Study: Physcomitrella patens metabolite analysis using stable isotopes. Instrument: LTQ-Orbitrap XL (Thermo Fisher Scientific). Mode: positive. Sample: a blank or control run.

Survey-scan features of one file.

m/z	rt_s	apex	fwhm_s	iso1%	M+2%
399.309	3157	1.0e4	18	-	-
575.414	3157	7.0e3	21	-	-
587.362	3157	5.8e3	41	-	-
422.385	3157	5.0e3	18	-	-
647.472	3157	4.9e3	68	-	-
377.327	3157	4.7e3	56	-	-
504.442	3157	4.1e3	35	-	-
408.369	3160	1.0e4	56	21	-
1001.272	3160	5.0e3	56	-	-
850.217	3160	4.2e3	94	-	-
560.387	3160	3.3e3	41	-	-
355.282	3169	4.2e3	36	-	-
816.657	3175	9.5e3	68	52	-
642.516	3175	8.2e3	97	36	-
786.574	3175	7.8e3	39	37	-
997.697	3181	2.6e4	30	56	14
1006.757	3181	1.9e4	27	63	18
1013.670	3181	9.5e3	30	77	-
716.553	3181	7.1e3	38	30	-
1015.287	3181	4.2e3	35	53	-
1020.772	3181	3.8e3	30	-	-
599.493	3181	3.0e3	71	-	-
197.689	3181	2.9e3	47	-	-
374.304	3184	2.8e4	21	20	-
383.364	3184	2.5e4	21	22	-
397.380	3184	1.1e4	21	26	-
452.385	3184	7.1e3	21	-	-
335.295	3184	6.2e3	21	-	-
677.482	3193	4.6e3	29	-	-
559.132	3196	1.4e4	14	-	-
582.208	3196	1.4e4	18	21	28
298.083	3196	8.1e3	14	-	-
598.490	3196	7.8e3	119	-	-
281.052	3196	7.6e3	14	-	-
554.156	3196	7.3e3	12	-	-
503.108	3196	6.4e3	14	-	-
225.061	3196	6.1e3	11	-	-
299.080	3196	5.7e3	8	-	-
554.199	3196	5.4e3	14	-	-
554.208	3196	4.6e3	11	-	-
